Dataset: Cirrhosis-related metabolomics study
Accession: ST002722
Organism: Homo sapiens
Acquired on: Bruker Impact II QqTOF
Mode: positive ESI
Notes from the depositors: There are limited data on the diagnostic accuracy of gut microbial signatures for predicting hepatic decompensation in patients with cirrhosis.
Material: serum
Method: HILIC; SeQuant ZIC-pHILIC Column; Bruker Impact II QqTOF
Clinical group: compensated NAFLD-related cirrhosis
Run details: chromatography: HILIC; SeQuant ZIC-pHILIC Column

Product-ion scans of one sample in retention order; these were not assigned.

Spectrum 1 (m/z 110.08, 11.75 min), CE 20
110.08/65.0; 83.06/68.5; 82.06/100.0; 81.05/56.7

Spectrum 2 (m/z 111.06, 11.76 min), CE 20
83.06/100.0; 82.06/96.8

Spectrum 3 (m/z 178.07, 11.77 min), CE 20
118.09/100.0

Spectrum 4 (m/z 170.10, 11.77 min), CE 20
170.10/27.7; 124.09/100.0; 109.08/23.9; 96.07/45.9; 83.06/28.2

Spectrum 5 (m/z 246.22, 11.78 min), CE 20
246.21/100.0; 88.08/18.8

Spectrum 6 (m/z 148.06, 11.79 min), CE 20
84.05/100.0

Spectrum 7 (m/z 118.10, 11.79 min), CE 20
118.09/100.0; 72.08/23.7

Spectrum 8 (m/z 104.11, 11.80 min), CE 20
104.11/100.0

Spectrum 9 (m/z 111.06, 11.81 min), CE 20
111.06/83.5; 83.06/98.1; 82.06/100.0

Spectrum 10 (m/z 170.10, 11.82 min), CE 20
170.10/25.8; 124.09/100.0; 96.07/54.0; 95.06/18.2; 83.06/22.8

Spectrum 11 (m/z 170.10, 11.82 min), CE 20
170.10/34.2; 124.09/100.0; 109.08/21.3; 96.07/35.8; 95.06/13.8

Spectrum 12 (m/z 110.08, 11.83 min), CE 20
83.06/82.8; 82.06/100.0; 81.05/68.6

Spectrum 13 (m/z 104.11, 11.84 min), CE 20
104.11/100.0

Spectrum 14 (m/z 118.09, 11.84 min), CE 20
118.09/100.0; 72.08/28.6

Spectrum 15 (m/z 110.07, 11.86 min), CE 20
110.07/62.5; 83.06/100.0; 82.06/88.3

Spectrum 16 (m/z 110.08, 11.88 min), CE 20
110.08/46.9; 83.06/45.5; 82.06/100.0; 81.05/44.3

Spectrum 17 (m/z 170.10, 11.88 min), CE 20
170.10/26.2; 124.09/100.0; 109.08/27.4; 96.07/81.7; 95.06/23.3; 83.06/25.1

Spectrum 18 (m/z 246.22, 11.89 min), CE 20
246.21/100.0; 88.08/23.2; 81.07/22.0

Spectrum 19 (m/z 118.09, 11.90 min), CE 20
118.09/100.0

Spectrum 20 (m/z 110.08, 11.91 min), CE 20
110.08/46.5; 83.06/77.1; 82.06/100.0; 81.05/55.8

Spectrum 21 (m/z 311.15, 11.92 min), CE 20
311.21/14.2; 156.08/100.0; 110.08/42.2

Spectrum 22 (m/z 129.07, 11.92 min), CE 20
111.06/100.0

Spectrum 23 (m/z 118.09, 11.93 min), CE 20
118.09/100.0

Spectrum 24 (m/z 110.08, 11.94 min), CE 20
110.08/53.4; 93.05/44.8; 83.06/100.0; 82.06/79.8

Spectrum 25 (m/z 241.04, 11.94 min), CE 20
151.99/89.2; 120.02/93.5; 74.03/100.0

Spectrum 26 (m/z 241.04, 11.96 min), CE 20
151.99/100.0; 122.03/39.9; 120.02/81.0; 74.03/67.5; 74.01/39.2

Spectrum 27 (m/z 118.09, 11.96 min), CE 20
118.09/100.0; 72.08/21.4

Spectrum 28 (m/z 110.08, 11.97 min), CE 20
110.08/44.2; 83.06/70.4; 82.06/100.0; 81.05/39.9

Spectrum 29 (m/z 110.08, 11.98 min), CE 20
110.08/71.3; 83.06/78.2; 82.06/100.0; 81.05/38.7

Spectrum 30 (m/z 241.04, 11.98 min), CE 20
151.99/47.3; 122.03/31.6; 120.02/100.0; 74.03/71.0; 74.01/30.3

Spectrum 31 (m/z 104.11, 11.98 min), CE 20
104.11/100.0

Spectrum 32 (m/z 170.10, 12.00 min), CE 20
170.10/56.1; 124.09/90.8; 109.08/47.5; 97.08/22.4; 96.07/100.0; 95.06/28.7; 83.06/25.8; 81.05/19.5

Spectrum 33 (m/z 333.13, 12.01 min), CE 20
178.06/100.0

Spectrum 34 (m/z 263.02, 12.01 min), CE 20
246.21/100.0

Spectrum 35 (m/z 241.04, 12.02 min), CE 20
241.04/19.3; 151.99/82.4; 122.03/43.5; 120.02/100.0; 74.03/53.7; 74.01/45.3

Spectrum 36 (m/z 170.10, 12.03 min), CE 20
170.10/53.5; 124.09/100.0; 109.08/60.4; 97.08/26.3; 96.07/81.0; 95.06/33.4; 83.06/28.2

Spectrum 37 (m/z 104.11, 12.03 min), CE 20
104.11/100.0

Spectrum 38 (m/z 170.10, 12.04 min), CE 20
170.10/38.2; 126.11/18.6; 124.09/62.1; 109.08/38.0; 97.08/25.7; 96.07/100.0; 95.06/31.5; 83.06/15.3

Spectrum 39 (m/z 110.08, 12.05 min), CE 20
110.08/92.7; 83.06/80.7; 82.06/100.0; 81.05/41.1

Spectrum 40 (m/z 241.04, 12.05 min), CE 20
241.04/24.8; 151.99/92.3; 122.03/62.0; 120.02/100.0; 74.03/92.3; 74.01/41.8

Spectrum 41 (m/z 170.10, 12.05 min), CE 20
170.10/45.0; 126.11/21.2; 124.09/84.9; 109.08/34.2; 97.08/27.5; 96.07/100.0; 95.07/22.0; 83.06/22.7

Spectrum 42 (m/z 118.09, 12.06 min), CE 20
118.09/100.0

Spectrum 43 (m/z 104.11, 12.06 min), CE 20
104.11/100.0

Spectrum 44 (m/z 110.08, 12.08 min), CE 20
110.08/86.3; 83.06/98.4; 82.06/100.0; 81.05/58.4

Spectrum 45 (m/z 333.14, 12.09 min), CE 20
178.06/100.0

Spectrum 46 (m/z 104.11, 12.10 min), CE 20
104.11/100.0

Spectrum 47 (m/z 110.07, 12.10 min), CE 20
110.08/69.3; 83.06/100.0; 82.06/71.7; 81.05/66.0

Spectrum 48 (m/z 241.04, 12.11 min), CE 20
151.99/70.6; 122.03/43.0; 120.02/100.0; 74.03/84.6; 74.01/34.2

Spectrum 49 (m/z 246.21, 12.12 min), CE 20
246.21/100.0; 88.08/37.8; 81.07/22.2

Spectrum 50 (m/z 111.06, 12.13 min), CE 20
111.06/68.2; 83.06/100.0; 82.06/97.3

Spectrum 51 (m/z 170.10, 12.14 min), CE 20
170.10/35.9; 126.11/15.9; 124.09/53.5; 109.08/30.0; 97.08/15.9; 96.07/100.0; 95.06/14.8; 83.06/11.5

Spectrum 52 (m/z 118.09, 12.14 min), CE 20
118.09/100.0

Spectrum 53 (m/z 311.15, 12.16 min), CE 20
157.09/7.9; 156.08/100.0; 110.08/30.8

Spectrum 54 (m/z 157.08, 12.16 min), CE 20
111.08/5.5; 111.06/1.3; 110.08/100.0; 98.98/1.5; 95.06/9.5; 94.05/1.0; 93.05/14.2; 84.07/1.0; 83.06/21.2; 82.06/7.6; 81.05/3.0; 68.05/1.1

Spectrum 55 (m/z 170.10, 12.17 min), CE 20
170.10/50.7; 126.11/16.5; 124.09/71.9; 109.08/45.8; 97.08/34.1; 96.07/100.0; 95.06/36.7; 83.06/17.9

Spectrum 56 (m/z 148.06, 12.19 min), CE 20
84.05/100.0

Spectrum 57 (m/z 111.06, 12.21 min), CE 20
111.06/61.7; 93.05/39.3; 83.06/100.0; 82.06/74.6; 81.05/58.7

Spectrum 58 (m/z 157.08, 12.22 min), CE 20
111.08/5.5; 111.06/1.3; 110.08/100.0; 98.98/1.3; 95.06/7.7; 93.05/12.7; 84.07/1.4; 83.06/22.1; 82.06/7.9; 81.05/3.6; 68.05/1.8

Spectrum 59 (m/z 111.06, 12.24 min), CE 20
111.06/81.5; 83.06/92.0; 82.06/100.0; 81.05/45.8

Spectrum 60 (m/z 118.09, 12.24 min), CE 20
118.09/100.0

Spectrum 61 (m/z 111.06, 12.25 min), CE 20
111.06/46.1; 93.05/45.8; 83.06/100.0; 82.06/99.2

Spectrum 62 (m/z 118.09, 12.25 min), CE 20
118.09/100.0

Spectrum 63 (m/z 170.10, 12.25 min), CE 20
170.10/52.0; 126.11/11.4; 124.09/35.2; 109.08/22.1; 97.08/23.7; 96.07/100.0; 95.06/30.0; 83.06/13.4

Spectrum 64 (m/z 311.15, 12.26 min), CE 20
311.21/9.5; 156.08/100.0; 110.08/40.6

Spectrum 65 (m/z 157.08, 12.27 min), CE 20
111.08/4.3; 111.06/1.4; 110.08/100.0; 95.07/7.2; 93.05/13.1; 83.06/22.0; 82.06/8.1; 81.05/3.8; 68.05/1.3

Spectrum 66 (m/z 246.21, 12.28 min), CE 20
246.21/100.0; 88.08/23.6; 70.07/24.4

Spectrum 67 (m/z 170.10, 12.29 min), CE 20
170.10/33.0; 126.11/16.6; 124.09/26.7; 109.08/22.4; 97.08/16.9; 96.07/100.0; 95.06/25.2; 83.06/14.6

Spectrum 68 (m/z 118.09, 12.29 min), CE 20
118.09/100.0

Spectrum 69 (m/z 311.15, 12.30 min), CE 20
311.21/7.0; 156.08/100.0; 110.08/40.6

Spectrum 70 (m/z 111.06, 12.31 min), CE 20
111.06/56.6; 83.06/82.0; 82.06/100.0

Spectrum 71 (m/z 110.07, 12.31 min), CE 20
110.08/46.7; 83.06/100.0; 82.06/99.0; 81.05/42.4

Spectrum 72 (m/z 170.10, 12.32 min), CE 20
170.10/31.3; 126.11/15.1; 124.09/31.7; 109.08/31.7; 97.08/21.3; 96.07/100.0; 95.06/24.9; 83.06/12.2; 68.05/8.4

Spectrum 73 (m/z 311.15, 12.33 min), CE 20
311.21/10.9; 157.08/8.9; 156.08/100.0; 110.08/33.3

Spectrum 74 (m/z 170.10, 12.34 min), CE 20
170.10/47.3; 126.11/19.5; 125.08/10.8; 124.09/42.9; 109.08/41.2; 97.08/18.5; 96.07/100.0; 95.06/25.7; 83.06/13.7; 68.05/11.9
